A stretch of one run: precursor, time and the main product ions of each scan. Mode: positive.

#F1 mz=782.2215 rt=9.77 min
msms <- data.frame(mz = c(87.0439, 389.2497, 409.2602, 447.2934, 496.3271, 563.3861, 583.3948, 679.4548, 737.5075, 778.5142, 778.5518, 779.5125, 780.5238, 782.2310),
  rel_int = c(478, 304, 325, 382, 433, 439, 430, 391, 298, 391, 505, 436, 478, 999))

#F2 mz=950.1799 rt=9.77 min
msms <- data.frame(mz = c(87.0432, 101.0969, 117.0901, 175.1328, 215.1441, 244.1655, 273.1876, 302.2076, 447.2921, 505.3338, 679.4596, 795.5395, 946.1426, 946.6481),
  rel_int = c(421, 435, 999, 903, 545, 526, 443, 633, 468, 468, 482, 503, 575, 446))

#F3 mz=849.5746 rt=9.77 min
msms <- data.frame(mz = c(87.0421, 157.1233, 365.1312, 827.5689, 845.2781, 845.5960, 846.0812, 846.5864, 846.8922, 847.0892, 847.2600, 847.5988, 847.9118, 849.5778),
  rel_int = c(91, 139, 96, 136, 77, 86, 117, 192, 93, 284, 89, 463, 77, 999))

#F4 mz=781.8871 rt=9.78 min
msms <- data.frame(mz = c(87.0444, 101.0942, 117.0904, 157.1221, 233.1709, 447.2969, 467.3079, 496.8373, 505.3335, 525.3538, 583.3897, 621.4174, 780.2226, 781.8953),
  rel_int = c(364, 327, 341, 270, 263, 350, 301, 233, 303, 256, 306, 235, 277, 999))

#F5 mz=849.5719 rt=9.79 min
msms <- data.frame(mz = c(87.0451, 117.0887, 157.1228, 291.2139, 361.9132, 805.5352, 827.0601, 845.0847, 845.5790, 846.6174, 847.1032, 847.5980, 847.9285, 849.5768),
  rel_int = c(75, 48, 92, 50, 48, 61, 81, 73, 171, 51, 172, 266, 51, 999))

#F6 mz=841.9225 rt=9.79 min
msms <- data.frame(mz = c(99.0787, 117.0915, 337.1050, 383.2514, 525.3557, 621.4156, 679.4565, 783.5367, 783.8746, 784.2077, 795.5463, 839.9362, 840.2682, 841.9158),
  rel_int = c(27, 32, 71, 26, 37, 32, 35, 81, 105, 59, 40, 152, 179, 999))

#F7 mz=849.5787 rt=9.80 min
msms <- data.frame(mz = c(99.0792, 157.1206, 233.1774, 293.2138, 337.1070, 565.4246, 826.5809, 827.0682, 845.0684, 845.5774, 846.5865, 847.1010, 847.5975, 849.5757),
  rel_int = c(94, 69, 104, 67, 91, 59, 115, 152, 109, 79, 135, 270, 341, 999))

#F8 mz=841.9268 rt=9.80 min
msms <- data.frame(mz = c(87.0446, 101.0966, 117.0918, 186.1240, 467.3134, 783.5434, 783.8743, 784.2140, 784.5475, 795.5493, 838.2806, 839.9362, 840.2661, 841.9190),
  rel_int = c(48, 41, 52, 41, 63, 75, 109, 72, 62, 43, 46, 163, 235, 999))

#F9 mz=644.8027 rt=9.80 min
msms <- data.frame(mz = c(81.0305, 115.0757, 117.0921, 175.1364, 186.1252, 267.1777, 306.2018, 313.1989, 389.2497, 438.2894, 447.2922, 505.3343, 563.3790, 621.4182),
  rel_int = c(383, 366, 999, 478, 543, 554, 386, 416, 381, 357, 699, 501, 471, 523))

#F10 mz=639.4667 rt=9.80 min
msms <- data.frame(mz = c(81.0293, 117.0898, 175.1332, 244.1700, 247.8309, 267.1792, 302.2089, 389.2490, 409.2703, 438.2862, 447.2928, 636.9431, 637.1910, 637.4416),
  rel_int = c(814, 746, 739, 580, 766, 549, 628, 671, 722, 584, 711, 699, 999, 849))

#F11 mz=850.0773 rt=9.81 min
msms <- data.frame(mz = c(157.1250, 365.1344, 826.5745, 827.0728, 845.5786, 846.6520, 846.9025, 847.0993, 847.2579, 847.6111, 847.6896, 847.9003, 848.0997, 850.0788),
  rel_int = c(119, 75, 192, 74, 71, 82, 71, 234, 84, 298, 81, 80, 172, 999))

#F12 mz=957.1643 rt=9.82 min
msms <- data.frame(mz = c(87.0442, 117.0892, 175.1289, 389.2478, 505.3349, 563.3776, 621.4188, 679.4630, 737.5089, 795.5466, 853.5917, 936.6469, 937.1501, 957.1616),
  rel_int = c(695, 578, 386, 445, 547, 590, 679, 489, 599, 625, 440, 449, 559, 999))

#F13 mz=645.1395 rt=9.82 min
msms <- data.frame(mz = c(99.0804, 117.0913, 186.1224, 215.1465, 233.1763, 247.8304, 305.8750, 389.2512, 438.2903, 447.2914, 505.3341, 525.3607, 563.3755, 621.4243),
  rel_int = c(540, 999, 872, 588, 419, 660, 814, 927, 517, 625, 472, 644, 519, 821))

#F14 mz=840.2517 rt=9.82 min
msms <- data.frame(mz = c(99.0809, 337.1081, 438.2863, 447.2885, 467.3112, 554.3694, 612.4176, 621.4208, 783.5408, 783.8798, 784.2086, 784.5473, 795.5442, 838.2847),
  rel_int = c(290, 287, 350, 345, 328, 371, 391, 403, 837, 656, 999, 345, 338, 408))

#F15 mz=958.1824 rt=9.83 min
msms <- data.frame(mz = c(87.0441, 99.0804, 389.2491, 505.3383, 563.3771, 621.4208, 679.4585, 795.5441, 911.6332, 936.6379, 955.1866, 955.6848, 956.2032, 958.1868),
  rel_int = c(132, 89, 84, 105, 96, 94, 135, 90, 83, 123, 80, 94, 91, 999))

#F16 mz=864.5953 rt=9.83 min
msms <- data.frame(mz = c(175.1352, 331.2432, 549.4313, 841.5792, 841.9290, 860.5759, 860.6813, 860.9203, 861.2738, 861.5969, 862.1310, 862.2744, 862.6244, 864.6019),
  rel_int = c(68, 67, 83, 92, 82, 67, 85, 164, 191, 244, 177, 78, 218, 999))

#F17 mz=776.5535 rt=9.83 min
msms <- data.frame(mz = c(99.0794, 117.0896, 175.1309, 186.1263, 233.1738, 306.2046, 325.2254, 409.2641, 438.2870, 496.3297, 505.3393, 525.3541, 563.3735, 737.4977),
  rel_int = c(700, 999, 618, 594, 556, 577, 559, 470, 668, 807, 547, 712, 559, 577))

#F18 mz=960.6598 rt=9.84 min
msms <- data.frame(mz = c(87.0428, 389.2519, 621.4154, 679.4575, 737.5107, 795.5413, 936.6314, 937.1323, 956.7006, 957.1638, 957.6624, 958.1812, 958.6896, 960.6636),
  rel_int = c(28, 14, 14, 20, 14, 14, 17, 12, 12, 109, 120, 207, 200, 999))

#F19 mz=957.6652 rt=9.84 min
msms <- data.frame(mz = c(87.0443, 99.0795, 563.3700, 622.4229, 679.4640, 680.4623, 737.5010, 795.5408, 853.5767, 936.6484, 937.1420, 954.6887, 955.7125, 957.6673),
  rel_int = c(422, 158, 218, 161, 290, 157, 243, 227, 212, 235, 414, 193, 216, 999))

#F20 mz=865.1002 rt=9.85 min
msms <- data.frame(mz = c(99.0795, 117.0944, 175.1313, 841.9100, 842.2505, 860.9070, 861.2606, 861.5677, 861.6120, 862.1271, 862.6237, 863.1318, 863.5840, 865.1031),
  rel_int = c(93, 92, 61, 61, 115, 131, 72, 99, 92, 143, 146, 108, 111, 999))

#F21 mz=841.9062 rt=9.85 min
msms <- data.frame(mz = c(87.0430, 563.3787, 583.3887, 737.5009, 783.5344, 783.8719, 784.2107, 784.5508, 795.5338, 838.6356, 839.6288, 839.9246, 840.2690, 841.9169),
  rel_int = c(40, 43, 39, 52, 65, 153, 123, 53, 64, 45, 47, 128, 182, 999))

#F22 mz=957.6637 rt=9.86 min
msms <- data.frame(mz = c(87.0436, 117.0886, 313.1978, 505.3314, 563.3723, 621.4141, 679.4586, 737.4938, 853.5836, 911.6332, 936.6378, 937.1429, 954.6938, 957.6676),
  rel_int = c(535, 176, 138, 181, 138, 250, 152, 169, 188, 149, 320, 310, 213, 999))

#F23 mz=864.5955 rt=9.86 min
msms <- data.frame(mz = c(117.0899, 157.1220, 365.1432, 429.2871, 841.9189, 860.2423, 860.5938, 860.9212, 861.2689, 861.5944, 861.7296, 862.1284, 862.6166, 864.5947),
  rel_int = c(131, 109, 71, 66, 69, 119, 138, 175, 155, 131, 64, 106, 227, 999))

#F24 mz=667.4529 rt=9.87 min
msms <- data.frame(mz = c(81.0321, 87.0443, 117.0904, 233.0802, 243.1561, 272.1873, 282.2733, 325.2104, 329.1567, 612.4263, 652.6140, 665.5522, 665.9507, 667.4575),
  rel_int = c(84, 61, 131, 65, 68, 63, 74, 59, 62, 71, 62, 73, 104, 999))

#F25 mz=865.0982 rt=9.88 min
msms <- data.frame(mz = c(87.0444, 117.0896, 235.1593, 365.1350, 841.5768, 860.5833, 860.9186, 861.2595, 861.5941, 862.1259, 862.6337, 863.1272, 863.5674, 865.0965),
  rel_int = c(111, 94, 105, 117, 109, 109, 223, 120, 171, 459, 224, 218, 233, 999))

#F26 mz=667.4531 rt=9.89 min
msms <- data.frame(mz = c(87.0451, 117.0903, 186.1234, 233.1714, 267.1777, 365.1335, 438.2822, 445.2739, 447.3087, 621.4102, 648.0955, 664.4678, 665.9508, 667.4564),
  rel_int = c(64, 62, 77, 69, 75, 96, 59, 67, 54, 59, 52, 58, 75, 999))

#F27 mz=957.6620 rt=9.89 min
msms <- data.frame(mz = c(81.0310, 87.0438, 117.0929, 175.1326, 563.3754, 679.4637, 911.6250, 936.6334, 937.1281, 937.6441, 938.1338, 954.6899, 955.1915, 957.6633),
  rel_int = c(176, 543, 170, 197, 192, 278, 172, 552, 277, 423, 154, 195, 194, 999))

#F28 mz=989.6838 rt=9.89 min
msms <- data.frame(mz = c(117.0897, 337.1029, 503.3151, 902.6043, 938.6441, 960.6777, 961.1707, 985.6522, 985.7280, 986.1846, 986.7008, 987.1894, 987.7136, 989.6851),
  rel_int = c(66, 115, 55, 55, 62, 83, 62, 52, 67, 77, 100, 58, 162, 999))

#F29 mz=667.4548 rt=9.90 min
msms <- data.frame(mz = c(117.0913, 175.1313, 186.1222, 244.1661, 267.1753, 337.1091, 365.1349, 621.4294, 648.4432, 664.4543, 665.4593, 665.5704, 665.8000, 667.4521),
  rel_int = c(76, 42, 79, 111, 67, 47, 51, 49, 52, 55, 58, 49, 126, 999))

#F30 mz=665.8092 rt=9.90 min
msms <- data.frame(mz = c(99.0782, 175.1310, 215.1459, 247.8255, 363.9293, 365.1322, 437.2846, 447.2893, 495.2638, 496.8316, 608.3832, 622.4105, 660.1289, 663.4594),
  rel_int = c(312, 882, 322, 414, 283, 258, 458, 283, 268, 419, 297, 268, 453, 999))

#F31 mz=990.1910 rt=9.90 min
msms <- data.frame(mz = c(337.1044, 563.3819, 621.4146, 841.9326, 853.5788, 960.6929, 986.1919, 986.6810, 987.2101, 987.6393, 987.7128, 988.2220, 988.6781, 990.1888),
  rel_int = c(65, 49, 56, 46, 53, 84, 77, 50, 183, 65, 204, 160, 445, 999))

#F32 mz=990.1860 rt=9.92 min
msms <- data.frame(mz = c(101.0955, 117.0894, 337.1025, 795.5377, 960.6802, 965.6641, 986.2024, 986.6777, 987.2130, 987.7235, 988.1016, 988.2133, 988.6830, 990.1917),
  rel_int = c(36, 35, 72, 55, 75, 41, 53, 36, 213, 119, 36, 105, 320, 999))

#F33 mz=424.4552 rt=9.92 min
msms <- data.frame(mz = c(180.9906, 185.0417, 190.9069, 191.1394, 200.2023, 233.0720, 234.1823, 237.0512, 365.1462, 366.1374, 373.9126, 408.3809, 422.2302, 424.4528),
  rel_int = c(56, 55, 77, 60, 97, 46, 53, 58, 48, 46, 48, 49, 217, 999))

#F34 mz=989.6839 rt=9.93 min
msms <- data.frame(mz = c(87.0424, 117.0939, 175.1396, 389.2487, 679.4572, 737.5036, 841.9090, 902.6154, 912.6435, 970.3347, 986.6930, 987.2106, 987.7195, 989.6874),
  rel_int = c(25, 29, 28, 26, 21, 22, 23, 26, 29, 21, 31, 108, 142, 999))

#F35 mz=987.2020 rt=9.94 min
msms <- data.frame(mz = c(87.0425, 117.0859, 175.1302, 337.0979, 389.2628, 447.2985, 603.4130, 679.4487, 737.4981, 853.5990, 902.0986, 969.6756, 984.6645, 987.2070),
  rel_int = c(148, 190, 159, 217, 201, 137, 148, 164, 278, 209, 166, 211, 196, 999))

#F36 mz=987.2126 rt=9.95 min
msms <- data.frame(mz = c(87.0446, 117.0914, 157.1221, 175.1310, 186.1232, 233.1736, 389.2495, 621.4178, 737.4997, 783.8857, 851.5872, 984.6876, 985.2383, 987.2155),
  rel_int = c(207, 364, 174, 317, 241, 227, 200, 167, 281, 170, 170, 241, 204, 999))

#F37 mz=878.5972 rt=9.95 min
msms <- data.frame(mz = c(99.0802, 217.1131, 525.8473, 554.8695, 583.4079, 621.4156, 855.5922, 856.0884, 874.1019, 874.1590, 874.5768, 876.1276, 876.6219, 878.5959),
  rel_int = c(178, 141, 121, 121, 124, 139, 163, 163, 176, 145, 199, 290, 256, 999))

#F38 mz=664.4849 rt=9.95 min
msms <- data.frame(mz = c(81.0301, 87.0440, 115.0760, 117.0901, 175.1302, 215.1412, 247.8282, 248.1667, 305.8742, 409.2672, 438.2930, 563.3820, 621.4175, 661.4520),
  rel_int = c(609, 506, 399, 999, 484, 399, 544, 523, 420, 416, 489, 759, 407, 540))

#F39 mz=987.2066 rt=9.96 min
msms <- data.frame(mz = c(87.0434, 175.1324, 186.1271, 389.2518, 447.2835, 563.3693, 621.4164, 679.4547, 737.5069, 853.5941, 911.6298, 984.7150, 985.2342, 987.2054),
  rel_int = c(138, 148, 102, 158, 86, 97, 97, 82, 140, 110, 118, 100, 112, 999))

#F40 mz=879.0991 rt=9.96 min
msms <- data.frame(mz = c(101.0940, 157.1226, 679.4567, 855.5861, 856.1143, 874.5963, 874.6321, 875.1079, 875.2584, 875.5776, 876.1229, 876.6193, 877.1189, 879.1050),
  rel_int = c(84, 102, 70, 105, 89, 89, 137, 68, 82, 71, 306, 162, 156, 999))

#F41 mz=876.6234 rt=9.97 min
msms <- data.frame(mz = c(462.2325, 533.2540, 534.2551, 535.2555, 592.2599, 593.2720, 594.2795, 595.2780, 872.5742, 873.0930, 873.5919, 874.1057, 874.5892, 876.6313),
  rel_int = c(151, 252, 490, 188, 200, 490, 908, 184, 999, 354, 900, 373, 237, 294))

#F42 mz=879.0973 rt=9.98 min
msms <- data.frame(mz = c(99.0786, 117.0879, 157.1187, 855.6007, 856.0897, 875.1126, 875.5756, 875.6466, 876.1224, 876.6223, 876.9507, 877.1229, 877.5882, 879.0967),
  rel_int = c(92, 71, 79, 128, 65, 64, 69, 101, 451, 133, 82, 104, 76, 999))

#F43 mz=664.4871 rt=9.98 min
msms <- data.frame(mz = c(81.0305, 117.0908, 186.1253, 233.1749, 244.1688, 247.8312, 267.1819, 273.1878, 286.8602, 302.2047, 389.2503, 447.2939, 505.3418, 563.3815),
  rel_int = c(498, 999, 599, 420, 470, 456, 403, 537, 548, 439, 431, 736, 409, 400))

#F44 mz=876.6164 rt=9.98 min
msms <- data.frame(mz = c(99.0811, 461.2254, 533.2548, 534.2578, 593.2795, 594.2102, 594.2773, 595.2852, 872.5831, 873.0806, 873.5950, 874.1064, 874.6019, 876.6200),
  rel_int = c(125, 119, 268, 427, 393, 95, 914, 279, 999, 300, 555, 211, 162, 297))

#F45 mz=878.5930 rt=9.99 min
msms <- data.frame(mz = c(157.1258, 337.1078, 535.2537, 554.8769, 595.2719, 855.6196, 856.0797, 874.1097, 874.5785, 875.1176, 875.5904, 876.1139, 876.6260, 878.5991),
  rel_int = c(91, 99, 88, 107, 123, 98, 207, 144, 123, 84, 98, 216, 231, 999))

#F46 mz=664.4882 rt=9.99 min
msms <- data.frame(mz = c(81.0316, 87.0431, 99.0818, 117.0920, 175.1334, 247.8295, 267.1715, 273.1874, 306.2036, 389.2543, 438.2915, 447.2929, 563.3802, 621.4225),
  rel_int = c(381, 528, 462, 999, 471, 445, 364, 415, 357, 796, 376, 784, 437, 501))

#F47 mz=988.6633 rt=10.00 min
msms <- data.frame(mz = c(87.0445, 101.0954, 117.0929, 447.2935, 621.4130, 680.4617, 795.5382, 853.5883, 966.1577, 966.6614, 984.7087, 986.1843, 986.6910, 988.6627),
  rel_int = c(79, 41, 80, 40, 51, 46, 77, 53, 39, 43, 43, 233, 260, 999))

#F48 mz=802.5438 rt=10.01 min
msms <- data.frame(mz = c(157.1199, 337.1103, 783.5652, 783.8893, 784.2062, 785.2167, 798.8780, 799.4723, 799.5247, 799.6088, 800.0432, 800.5620, 800.8860, 802.5446),
  rel_int = c(167, 127, 157, 327, 219, 130, 195, 146, 227, 167, 246, 327, 308, 999))

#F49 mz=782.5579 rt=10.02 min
msms <- data.frame(mz = c(117.0908, 363.9166, 380.2571, 389.2496, 438.2885, 447.2950, 467.3094, 496.3269, 525.3564, 554.8699, 583.3925, 679.4631, 737.5100, 782.5602),
  rel_int = c(336, 304, 294, 306, 495, 446, 525, 359, 419, 264, 276, 364, 307, 999))

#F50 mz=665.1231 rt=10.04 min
msms <- data.frame(mz = c(81.0302, 87.0434, 99.0814, 117.0903, 186.1251, 233.1746, 244.1662, 247.8331, 325.2172, 389.2492, 438.2916, 447.2952, 505.3310, 621.4163),
  rel_int = c(901, 746, 838, 868, 853, 774, 957, 978, 965, 807, 713, 999, 850, 950))

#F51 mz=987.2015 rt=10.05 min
msms <- data.frame(mz = c(87.0441, 117.0896, 621.4165, 679.4694, 737.5092, 795.5487, 911.6331, 965.6528, 966.1675, 983.7018, 984.2126, 984.7242, 985.2374, 987.2043),
  rel_int = c(197, 107, 113, 104, 79, 109, 82, 180, 104, 82, 97, 111, 136, 999))

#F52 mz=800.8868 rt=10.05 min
msms <- data.frame(mz = c(87.0436, 115.0762, 200.1194, 203.1320, 261.1685, 287.1884, 718.7473, 783.5311, 786.8644, 796.7805, 797.0760, 797.5192, 798.2059, 798.6312),
  rel_int = c(671, 871, 699, 999, 685, 799, 742, 771, 942, 785, 685, 928, 842, 671))

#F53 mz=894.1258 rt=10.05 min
msms <- data.frame(mz = c(539.2443, 540.2451, 615.2491, 783.5407, 783.8884, 814.5528, 841.5752, 841.9216, 842.2419, 873.6160, 889.9567, 891.1353, 891.6472, 894.1292),
  rel_int = c(761, 240, 104, 102, 99, 121, 162, 138, 173, 97, 97, 301, 249, 999))

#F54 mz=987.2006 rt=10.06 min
msms <- data.frame(mz = c(87.0438, 99.0809, 117.0901, 389.2490, 563.3702, 621.4165, 679.4660, 737.5073, 853.5860, 911.6336, 965.6655, 966.1636, 966.6684, 987.2071),
  rel_int = c(314, 176, 124, 122, 118, 128, 121, 195, 211, 128, 201, 219, 169, 999))

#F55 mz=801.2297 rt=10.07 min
msms <- data.frame(mz = c(87.0443, 175.1355, 258.1633, 302.2057, 515.3226, 735.4821, 783.5417, 783.8781, 784.2098, 797.5435, 798.5474, 798.9083, 799.2286, 799.5159),
  rel_int = c(780, 999, 691, 593, 560, 549, 780, 857, 889, 801, 527, 955, 549, 703))

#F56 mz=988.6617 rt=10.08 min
msms <- data.frame(mz = c(87.0446, 117.0902, 175.1337, 203.1293, 505.3333, 563.3767, 679.4598, 795.5446, 966.1597, 966.6492, 984.6493, 986.1811, 986.6878, 988.6630),
  rel_int = c(80, 55, 42, 35, 45, 45, 66, 61, 55, 43, 35, 266, 235, 999))

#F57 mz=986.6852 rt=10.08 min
msms <- data.frame(mz = c(87.0443, 99.0796, 505.3248, 563.3807, 621.4125, 679.4611, 737.4971, 795.5485, 853.5801, 965.6511, 966.1505, 966.6661, 969.6666, 986.6885),
  rel_int = c(386, 200, 151, 256, 226, 375, 268, 154, 203, 325, 231, 203, 175, 999))

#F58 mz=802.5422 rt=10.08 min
msms <- data.frame(mz = c(81.0316, 87.0435, 117.0927, 668.1325, 783.5427, 783.8672, 784.2225, 784.5494, 795.5434, 799.5746, 800.5522, 800.6194, 800.8853, 802.5411),
  rel_int = c(66, 210, 109, 122, 118, 142, 68, 73, 83, 94, 217, 99, 331, 999))

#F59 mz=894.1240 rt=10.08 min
msms <- data.frame(mz = c(87.0439, 186.1168, 273.1971, 496.3286, 539.2396, 783.8865, 784.2153, 841.9036, 884.2512, 890.6362, 891.1288, 891.6503, 892.1479, 894.1223),
  rel_int = c(91, 87, 76, 78, 671, 76, 94, 121, 83, 83, 211, 211, 74, 999))

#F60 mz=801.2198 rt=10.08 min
msms <- data.frame(mz = c(87.0429, 117.0902, 533.3248, 640.9426, 667.7922, 783.5579, 783.8738, 797.5594, 798.5581, 798.5935, 798.8414, 799.5559, 799.6356, 801.2302),
  rel_int = c(699, 347, 274, 300, 331, 652, 280, 352, 285, 238, 248, 414, 336, 999))

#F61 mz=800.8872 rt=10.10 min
msms <- data.frame(mz = c(87.0454, 99.0828, 117.0882, 186.1210, 203.1256, 258.1618, 503.3171, 525.3500, 670.4462, 783.8829, 797.5670, 797.6360, 798.5497, 800.8796),
  rel_int = c(616, 314, 441, 383, 447, 279, 250, 261, 256, 256, 267, 366, 261, 999))

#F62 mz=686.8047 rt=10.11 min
msms <- data.frame(mz = c(81.0289, 137.1145, 273.1896, 303.8862, 325.2193, 337.1046, 667.3059, 667.4523, 667.7975, 668.1285, 683.4456, 684.7073, 685.1524, 686.8022),
  rel_int = c(51, 42, 46, 38, 42, 45, 40, 100, 166, 96, 42, 39, 75, 999))

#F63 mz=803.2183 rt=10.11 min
msms <- data.frame(mz = c(81.0316, 87.0438, 554.3705, 783.5441, 784.2152, 795.5433, 799.5594, 799.6140, 800.5471, 800.6287, 800.8881, 801.2192, 801.5703, 803.2155),
  rel_int = c(79, 209, 99, 281, 108, 85, 277, 173, 125, 89, 486, 445, 259, 999))

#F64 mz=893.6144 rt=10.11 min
msms <- data.frame(mz = c(87.0397, 101.0929, 117.0909, 157.1150, 337.0996, 467.8140, 539.2459, 540.2321, 842.2581, 872.6000, 891.1497, 891.6447, 891.6955, 893.6136),
  rel_int = c(122, 89, 173, 95, 85, 112, 484, 101, 249, 85, 150, 302, 146, 999))

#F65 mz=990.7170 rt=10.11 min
msms <- data.frame(mz = c(87.0445, 175.1292, 447.2918, 679.4609, 966.6639, 986.1813, 986.6949, 987.2003, 987.7098, 988.2112, 988.5687, 988.6599, 989.0610, 989.1616),
  rel_int = c(45, 44, 50, 68, 55, 71, 110, 374, 255, 123, 83, 999, 60, 966))

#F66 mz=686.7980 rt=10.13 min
msms <- data.frame(mz = c(117.0879, 322.2060, 430.2912, 505.3379, 621.4290, 667.4592, 667.7908, 668.7486, 683.4363, 684.4604, 684.8083, 685.1556, 685.2447, 686.8026),
  rel_int = c(118, 67, 75, 111, 67, 256, 133, 77, 125, 158, 71, 116, 76, 999))

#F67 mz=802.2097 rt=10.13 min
msms <- data.frame(mz = c(87.0436, 117.0919, 229.1442, 233.1760, 496.8351, 783.5480, 783.8671, 798.8422, 799.2314, 799.5695, 799.6251, 800.5536, 800.6260, 802.2048),
  rel_int = c(140, 89, 118, 89, 95, 100, 158, 98, 99, 148, 175, 240, 129, 999))

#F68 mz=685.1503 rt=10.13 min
msms <- data.frame(mz = c(99.0807, 117.0929, 186.1230, 233.1702, 247.8273, 305.8721, 365.1384, 366.1468, 367.1398, 628.7880, 640.4381, 681.4713, 681.9724, 685.1516),
  rel_int = c(689, 999, 507, 567, 560, 416, 764, 409, 416, 462, 409, 507, 409, 545))

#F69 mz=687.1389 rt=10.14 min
msms <- data.frame(mz = c(117.0874, 175.1314, 233.1749, 351.2246, 431.2941, 661.4448, 667.4549, 667.7767, 679.4478, 684.4955, 684.8140, 685.1448, 685.4393, 687.1385),
  rel_int = c(103, 71, 72, 60, 62, 104, 166, 74, 69, 86, 86, 89, 815, 999))

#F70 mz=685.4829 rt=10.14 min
msms <- data.frame(mz = c(186.1261, 214.1375, 233.1725, 272.1735, 273.1826, 306.2090, 325.2189, 364.2581, 367.1418, 380.2434, 496.3331, 667.4629, 670.6879, 682.1325),
  rel_int = c(989, 624, 614, 531, 906, 666, 999, 520, 718, 697, 739, 770, 541, 541))

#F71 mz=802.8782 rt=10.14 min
msms <- data.frame(mz = c(81.0301, 87.0426, 99.0818, 157.1046, 200.0996, 373.2439, 783.8504, 784.2147, 799.6185, 800.5520, 800.6367, 800.8850, 801.2313, 802.8769),
  rel_int = c(97, 108, 59, 63, 57, 58, 72, 117, 145, 372, 123, 193, 224, 999))

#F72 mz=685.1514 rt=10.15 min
msms <- data.frame(mz = c(87.0454, 99.0797, 117.0883, 157.1237, 215.1477, 267.1721, 302.2045, 331.2242, 338.1063, 366.1394, 389.2496, 679.4713, 680.1422, 683.4354),
  rel_int = c(882, 624, 782, 533, 799, 999, 657, 599, 616, 932, 557, 616, 716, 857))

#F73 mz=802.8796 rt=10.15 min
msms <- data.frame(mz = c(87.0428, 99.0795, 157.1194, 337.1035, 783.8882, 786.8746, 798.9214, 799.5353, 799.6280, 800.5602, 800.6345, 800.8867, 801.2272, 802.8807),
  rel_int = c(114, 152, 130, 126, 159, 104, 104, 134, 279, 350, 133, 483, 404, 999))

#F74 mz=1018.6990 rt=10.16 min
msms <- data.frame(mz = c(87.0441, 219.1221, 273.1852, 804.5917, 995.1783, 995.6793, 1015.1848, 1015.2404, 1015.7221, 1016.2139, 1016.7322, 1016.8008, 1017.1467, 1018.7092),
  rel_int = c(69, 39, 46, 46, 41, 46, 78, 90, 105, 59, 96, 55, 43, 999))

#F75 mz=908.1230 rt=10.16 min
msms <- data.frame(mz = c(117.0899, 157.1205, 337.1076, 783.8739, 843.5608, 859.2496, 865.5787, 885.1104, 904.6272, 904.7004, 905.1479, 905.6494, 906.1445, 908.1235),
  rel_int = c(123, 109, 129, 120, 132, 140, 114, 186, 223, 123, 383, 203, 306, 999))

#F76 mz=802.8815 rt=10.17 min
msms <- data.frame(mz = c(81.0311, 87.0415, 145.0876, 175.1276, 496.8387, 783.5393, 783.8797, 784.5514, 799.6343, 800.5569, 800.6389, 800.8875, 801.2224, 802.8804),
  rel_int = c(82, 102, 164, 74, 71, 141, 103, 114, 130, 204, 120, 279, 278, 999))

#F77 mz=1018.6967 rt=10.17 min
msms <- data.frame(mz = c(87.0449, 115.0731, 735.4937, 852.5709, 907.6216, 931.1478, 995.1852, 996.1942, 1015.2125, 1015.7099, 1016.2209, 1016.7209, 1016.7944, 1018.7023),
  rel_int = c(58, 40, 46, 48, 60, 42, 61, 43, 207, 142, 203, 247, 40, 999))

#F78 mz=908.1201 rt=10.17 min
msms <- data.frame(mz = c(117.0913, 413.2893, 783.5511, 863.6072, 873.0767, 884.6342, 903.6621, 904.2759, 904.6091, 905.1445, 905.6391, 905.7357, 906.1407, 908.1185),
  rel_int = c(157, 72, 71, 80, 77, 98, 77, 65, 139, 130, 155, 62, 136, 999))

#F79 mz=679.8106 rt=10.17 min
msms <- data.frame(mz = c(117.0905, 175.1308, 337.1054, 338.1096, 365.1364, 366.1404, 367.1368, 495.2721, 676.1205, 676.4668, 676.7858, 677.1218, 677.4055, 677.4567),
  rel_int = c(55, 27, 537, 81, 999, 241, 40, 27, 32, 40, 30, 58, 207, 103))

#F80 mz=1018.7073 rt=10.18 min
msms <- data.frame(mz = c(87.0433, 175.1352, 292.2249, 337.1082, 447.2932, 621.4201, 679.4609, 737.4996, 995.6890, 1015.2114, 1015.7167, 1016.2131, 1016.7269, 1018.7062),
  rel_int = c(50, 74, 29, 31, 32, 40, 34, 29, 57, 92, 133, 135, 172, 999))

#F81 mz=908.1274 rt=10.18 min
msms <- data.frame(mz = c(99.0791, 235.1533, 337.1062, 437.2853, 846.5845, 863.5841, 885.1096, 903.6115, 904.6361, 904.6980, 905.1491, 905.6339, 906.5194, 908.1202),
  rel_int = c(66, 98, 101, 64, 73, 98, 104, 60, 107, 86, 255, 234, 55, 999))

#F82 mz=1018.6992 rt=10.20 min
msms <- data.frame(mz = c(117.0931, 621.4188, 679.4590, 853.5956, 911.6270, 994.6866, 995.1949, 995.6980, 1015.2163, 1015.7047, 1016.1588, 1016.2225, 1016.7221, 1018.7045),
  rel_int = c(50, 30, 39, 34, 35, 31, 46, 40, 201, 158, 59, 259, 229, 999))

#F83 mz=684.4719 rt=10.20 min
msms <- data.frame(mz = c(81.0320, 87.0433, 117.0902, 186.1227, 229.1398, 233.1758, 305.8761, 337.1040, 366.1346, 367.1434, 505.3333, 679.4665, 681.4739, 684.4637),
  rel_int = c(844, 916, 999, 662, 618, 563, 585, 591, 668, 679, 988, 673, 723, 745))

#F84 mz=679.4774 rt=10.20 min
msms <- data.frame(mz = c(117.0901, 215.1448, 233.1762, 337.1032, 338.1069, 365.0561, 365.1360, 366.1402, 367.1413, 380.2386, 631.4050, 676.7856, 677.1226, 677.4084),
  rel_int = c(30, 32, 30, 539, 117, 35, 999, 246, 38, 28, 28, 46, 40, 173))

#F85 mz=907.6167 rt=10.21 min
msms <- data.frame(mz = c(87.0462, 157.1244, 235.1610, 337.1058, 884.5817, 885.1177, 894.6478, 903.1234, 903.6235, 904.6227, 905.0653, 905.1379, 905.6395, 907.6187),
  rel_int = c(80, 126, 88, 101, 89, 115, 71, 69, 159, 109, 79, 255, 357, 999))

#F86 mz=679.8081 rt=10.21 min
msms <- data.frame(mz = c(87.0427, 267.1766, 337.0585, 337.1047, 338.1076, 360.2574, 365.0811, 365.1366, 366.1401, 367.1356, 389.2473, 663.4477, 676.7802, 677.4160),
  rel_int = c(31, 27, 24, 479, 80, 27, 26, 999, 157, 28, 23, 40, 38, 110))

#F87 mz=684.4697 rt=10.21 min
msms <- data.frame(mz = c(87.0434, 117.0922, 175.1327, 186.1234, 200.1201, 273.1888, 337.1000, 338.1043, 367.1447, 389.2536, 409.7698, 447.2843, 505.3420, 679.8298),
  rel_int = c(943, 909, 864, 841, 570, 768, 531, 999, 751, 542, 740, 531, 734, 542))

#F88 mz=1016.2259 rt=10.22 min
msms <- data.frame(mz = c(87.0429, 117.0919, 198.1256, 203.1312, 389.2482, 505.3197, 563.3700, 621.4228, 679.4667, 853.5765, 969.6791, 995.1752, 1013.7400, 1016.2129),
  rel_int = c(871, 218, 151, 366, 148, 218, 179, 151, 190, 165, 162, 218, 204, 999))

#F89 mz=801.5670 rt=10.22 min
msms <- data.frame(mz = c(87.0458, 117.0903, 186.1237, 229.1449, 337.0986, 409.2769, 496.3262, 603.4025, 742.5016, 784.2159, 796.2349, 799.2348, 799.6310, 801.5761),
  rel_int = c(999, 788, 478, 496, 410, 391, 509, 341, 428, 391, 689, 695, 664, 894))

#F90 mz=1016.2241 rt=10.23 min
msms <- data.frame(mz = c(87.0450, 115.0767, 157.0941, 158.1265, 505.3289, 679.4336, 994.6932, 995.1815, 996.1750, 1013.2048, 1013.2493, 1013.7291, 1014.2551, 1016.2272),
  rel_int = c(465, 159, 138, 152, 150, 163, 350, 280, 181, 169, 130, 290, 142, 999))

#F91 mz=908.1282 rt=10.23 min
msms <- data.frame(mz = c(117.0906, 337.1052, 389.2554, 454.3086, 863.5737, 873.0761, 873.5973, 884.6210, 885.1197, 904.6320, 905.1495, 905.6459, 906.1415, 908.1277),
  rel_int = c(94, 97, 118, 109, 172, 109, 109, 115, 105, 296, 275, 370, 166, 999))

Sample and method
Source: Homo sapiens
Instrument: maXis
Study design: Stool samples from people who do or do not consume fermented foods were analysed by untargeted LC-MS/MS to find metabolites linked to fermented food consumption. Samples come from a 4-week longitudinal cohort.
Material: feces
Data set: Danone fermentation study
